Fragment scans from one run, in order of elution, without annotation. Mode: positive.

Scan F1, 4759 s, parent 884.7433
strong (>30%): 183.934 799.696 824.873 826.707 866.794
medium (5-30%): 184.888 369.258 505.352 537.627 599.811 600.701 628.392 653.780 667.586 701.602 724.339 797.743 800.881 803.496 825.841 827.431 840.633 867.804
weak (<5%): 441.084 464.528 596.453 601.776 602.634 691.237 694.717 742.704 795.862 821.508 842.867 849.542

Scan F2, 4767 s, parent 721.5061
strong (>30%): 184.000 580.786 661.611 703.261 704.089 704.907
medium (5-30%): 285.063 297.208 426.252 438.104 461.416 464.410 493.678 505.425 507.062 519.555 534.594 537.676 547.446 549.518 559.809 595.216 597.579 598.633 623.595 636.117 637.057 639.241 659.625 662.637 663.965 678.379 679.661 685.574 686.681 705.652

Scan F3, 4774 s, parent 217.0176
strong (>30%): 155.009 157.103 173.123 199.069 217.014
medium (5-30%): 59.050 129.114 157.967 158.986 161.178 175.170 181.088
weak (<5%): 130.018 139.075 171.104 175.939 189.152

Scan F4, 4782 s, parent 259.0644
strong (>30%): 199.133 217.007 241.117
medium (5-30%): 133.168 145.106 153.080 156.994 159.108 161.203 163.077 174.938 177.116 198.157 203.223 215.066 216.017 218.065 240.248 242.190 246.963
weak (<5%): 121.020 147.989 187.153 197.025 231.276

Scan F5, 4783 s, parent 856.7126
strong (>30%): 183.988
medium (5-30%): 796.723 797.726 798.993 838.808
weak (<5%): 592.673 769.630

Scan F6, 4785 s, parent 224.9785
strong (>30%): 207.137
medium (5-30%): 109.067 121.138 123.083 124.040 151.054 165.019 168.147 179.078 182.117 183.082 184.078 189.234 197.090 208.223
weak (<5%): 110.051 127.052 153.115 154.094 155.052 166.064

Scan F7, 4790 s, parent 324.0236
strong (>30%): 264.047 265.010 306.295
medium (5-30%): 179.055 223.138 263.302 265.956 268.093 279.113 282.149 305.246 307.275
weak (<5%): 180.004 181.038 210.206 226.163 236.193 239.065 240.777 250.221 261.292 267.118 283.020 288.258 295.309 296.200

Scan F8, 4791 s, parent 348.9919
strong (>30%): 289.200 331.309
medium (5-30%): 137.127 146.974 161.107 163.135 167.060 177.056 179.062 195.042 217.137 231.204 237.016 243.271 261.280 266.172 273.057 287.083 290.237 291.216 303.356 307.181 313.266 321.184 332.267 347.369
weak (<5%): 133.026 195.859 238.956 249.242 266.980 271.140 292.312 293.121 305.321 335.279

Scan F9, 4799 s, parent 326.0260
strong (>30%): 224.979 266.005 266.989
weak (<5%): 222.994 223.978

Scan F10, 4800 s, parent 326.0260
strong (>30%): 265.989 266.946 308.168
medium (5-30%): 268.011 284.231 285.070 307.329 309.189
weak (<5%): 183.225 196.118 269.144 290.217 317.340

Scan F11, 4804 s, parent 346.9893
strong (>30%): 287.192 329.198
medium (5-30%): 95.077 139.064 187.041 231.200 262.281 263.184 265.094 275.229 289.215 291.085 302.301 305.108 311.309 320.175 328.146 330.179 345.278
weak (<5%): 81.083 109.113 185.147 193.181 204.123 246.997 250.243 303.229 319.386 344.339

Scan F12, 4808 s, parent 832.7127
strong (>30%): 183.962
medium (5-30%): 184.937 355.096 356.045 503.292 747.582 773.629 814.831 815.681
weak (<5%): 280.993 649.687 823.457

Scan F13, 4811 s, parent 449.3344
strong (>30%): 141.056 142.165 291.134 391.223 431.336
medium (5-30%): 86.024 99.069 100.031 269.215 277.175 289.186 290.178 295.192 308.347 309.274 312.313 315.301 323.272 335.368 360.833 364.110 365.112 372.202 388.213 389.296 390.447 406.432 407.303 412.933 432.398 433.138 441.002
weak (<5%): 203.103 287.217 362.413 367.205

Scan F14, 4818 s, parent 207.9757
strong (>30%): 207.976
weak (<5%): 104.021 124.016 148.112 151.123 160.811 166.086 166.124

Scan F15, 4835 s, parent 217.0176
strong (>30%): 155.142 157.047 173.023 199.120
medium (5-30%): 109.051 111.121 114.998 129.086 135.124 139.069 158.040 159.055 174.178 174.995 182.037 185.190 189.086 200.233 214.143
weak (<5%): 99.067 142.958 201.101

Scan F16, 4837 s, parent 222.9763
strong (>30%): 163.138 182.025 205.137
medium (5-30%): 113.066 121.113 123.079 126.045 135.052 139.038 149.091 164.160 165.134 166.022 167.137 177.144 179.130 180.159 181.128 187.151 195.140 206.163 207.023
weak (<5%): 84.971 98.083 109.080 133.065 137.101 153.108

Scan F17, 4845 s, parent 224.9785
strong (>30%): 207.211
medium (5-30%): 109.105 124.151 137.040 151.089 165.151 168.127 178.970 182.100 183.078 183.975 189.209 208.194
weak (<5%): 85.087 111.074 155.147 166.875

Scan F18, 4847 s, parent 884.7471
strong (>30%): 183.986 799.678 824.758 825.865 826.850 867.000
medium (5-30%): 438.461 452.675 503.993 504.609 527.496 560.365 577.768 599.832 600.730 601.694 602.527 627.720 628.487 629.821 693.649 744.485 754.928 782.772 798.216 802.734 812.798 822.981 827.640 830.689 841.430 866.288 867.884
weak (<5%): 494.344 571.850 691.476

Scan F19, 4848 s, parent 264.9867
strong (>30%): 222.977 223.978 264.987
medium (5-30%): 221.992 224.979 247.242

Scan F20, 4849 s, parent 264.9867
strong (>30%): 247.225
medium (5-30%): 95.082 97.100 109.093 123.113 135.072 137.043 149.158 205.128
weak (<5%): 111.090 169.190 191.127 193.235 223.169 248.309

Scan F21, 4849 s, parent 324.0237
strong (>30%): 264.003 264.987
medium (5-30%): 222.976 265.988

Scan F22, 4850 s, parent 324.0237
strong (>30%): 264.161 265.040 306.288
medium (5-30%): 152.193 180.086 181.063 207.250 219.242 262.245 266.083 267.217 268.201 282.223 283.065 288.284 305.312 307.292
weak (<5%): 213.144 222.219 234.257 238.153 289.280

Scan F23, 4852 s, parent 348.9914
strong (>30%): 331.375
medium (5-30%): 81.072 139.162 153.106 179.131 187.204 195.132 251.258 267.049 287.266 289.140 291.214 303.261 305.180 306.048 307.071 308.150 313.166 314.237 321.365 330.172 332.277 340.203 346.122 347.229
weak (<5%): 113.143 167.192 179.946 191.098 195.946 205.242 217.191 233.199 241.170 279.350 281.104

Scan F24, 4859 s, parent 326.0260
strong (>30%): 265.986 266.962
medium (5-30%): 240.920 284.212 307.283 308.305 309.198
weak (<5%): 238.216 251.105 252.233 265.120 268.141 270.310 279.984

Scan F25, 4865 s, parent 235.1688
strong (>30%): 193.024 217.176
medium (5-30%): 175.144 177.122 179.166 189.230 194.118 207.175 218.264
weak (<5%): 137.154 151.042 172.114 176.135

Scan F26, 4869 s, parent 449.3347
strong (>30%): 141.048 142.060 289.304 290.248 291.182 389.292 391.241 431.419
medium (5-30%): 86.070 99.103 100.115 123.010 143.044 179.079 193.217 251.249 253.219 293.365 308.243 309.210 323.299 332.253 335.288 365.174 367.163 368.321 375.117 387.034 390.334 392.428 406.235 408.115 413.468 432.277 433.181 441.207

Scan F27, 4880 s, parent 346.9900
strong (>30%): 289.200 329.386
medium (5-30%): 123.061 137.113 139.025 151.164 187.008 193.212 195.125 205.074 219.247 222.282 239.174 243.996 247.258 249.206 259.192 261.225 287.154 291.306 301.002 303.227 312.268 315.288 319.388 320.062 328.356 330.290 331.287 345.305
weak (<5%): 214.236 231.247 245.300 257.262 283.773 297.261

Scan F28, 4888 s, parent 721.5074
strong (>30%): 184.015 661.553 703.643
medium (5-30%): 343.192 368.803 443.334 453.309 457.301 459.536 471.485 481.204 495.526 498.445 499.522 527.549 535.423 555.172 575.466 580.660 591.465 597.619 606.422 617.527 619.472 624.540 636.816 639.510 644.023 662.413 663.479 678.768 680.465 702.867 704.642 705.600 713.320

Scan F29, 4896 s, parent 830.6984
strong (>30%): 183.995
medium (5-30%): 689.821 770.713 771.579 812.746
weak (<5%): 773.320 813.771

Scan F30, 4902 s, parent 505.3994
strong (>30%): 445.225 487.404
medium (5-30%): 261.165 337.310 369.219 387.436 429.343 431.202 437.004 446.228 447.241 448.153 449.463 450.475 453.813 488.323 496.758 497.507
weak (<5%): 203.056 205.077 209.166 221.279 231.096 259.153 278.296 295.026 393.350 417.292 421.875 423.044 425.362 461.403 462.442 463.255 476.334 489.489

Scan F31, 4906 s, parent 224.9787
strong (>30%): 179.020 207.169
medium (5-30%): 123.068 124.060 125.069 127.095 141.169 151.113 164.058 165.029 166.994 168.139 169.158 181.032 182.098 183.064 183.889 189.224 197.172 208.138
weak (<5%): 97.045 107.046 109.122 111.104 137.095 148.926 157.047 161.060 163.056 206.187 208.987

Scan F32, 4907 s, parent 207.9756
strong (>30%): 207.976
weak (<5%): 94.888 125.071 148.111 166.086

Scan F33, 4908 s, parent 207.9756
strong (>30%): 166.036 166.958 180.205 190.145 191.037
medium (5-30%): 95.094 110.102 114.005 116.059 122.086 124.933 136.018 146.024 148.169 151.112 162.025 165.038 170.179
weak (<5%): 135.071 140.012

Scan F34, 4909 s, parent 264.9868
strong (>30%): 222.977 223.978 264.987
medium (5-30%): 221.993 224.979 247.242

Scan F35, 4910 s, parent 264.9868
strong (>30%): 247.247
medium (5-30%): 95.043 109.076 111.077 177.099 191.057 205.147 207.092
weak (<5%): 81.105 123.054 135.124 137.130 149.125 151.190 165.112

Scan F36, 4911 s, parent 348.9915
strong (>30%): 331.263
medium (5-30%): 82.992 109.060 123.005 151.069 153.101 155.175 163.021 177.119 179.072 181.192 187.017 189.185 193.091 195.206 203.048 221.192 242.024 247.126 249.171 263.122 263.884 267.293 273.187 277.188 289.219 291.036 292.359 293.176 303.291 306.945 307.887 313.218 321.172 332.231 340.781

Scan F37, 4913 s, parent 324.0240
strong (>30%): 263.922 264.954 265.972 306.219
medium (5-30%): 179.053 180.023 267.146 281.164 283.037 288.216 289.324 305.311 307.203
weak (<5%): 137.022 141.884 155.077 181.030 184.025 190.039 210.261 210.922 224.041 228.115 236.057 250.136 260.299 278.310 279.216 280.126

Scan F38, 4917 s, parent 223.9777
strong (>30%): 110.093 116.093 148.053 164.080 182.227 196.073 206.116 207.174
medium (5-30%): 93.074 136.167 138.165 152.189 153.180 154.145 165.112 166.182 167.153 180.117 182.927 202.034 210.116
weak (<5%): 108.116 135.124 161.163 162.191

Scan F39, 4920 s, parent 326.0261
strong (>30%): 266.002 267.092 308.342
medium (5-30%): 238.177 244.053 251.159 268.105 284.162 309.331
weak (<5%): 226.245 241.118 264.201 265.098 298.173

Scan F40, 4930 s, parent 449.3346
strong (>30%): 141.053 291.149 391.247 431.356
medium (5-30%): 99.094 100.096 142.094 150.867 160.973 289.072 290.211 295.244 308.247 309.206 319.284 334.897 343.137 349.364 361.198 365.081 367.135 368.047 389.151 390.077 392.090 403.344 407.721 413.414 414.210 421.308 432.384
weak (<5%): 123.036 213.248 237.215 239.290 307.151

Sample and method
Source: Homo sapiens
Mass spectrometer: LTQ Orbitrap Velos
Treatment: mock infection
Time: 18 hours
Material: Calu-3 2B4 cells
Method: lipidomics, positive mode
Data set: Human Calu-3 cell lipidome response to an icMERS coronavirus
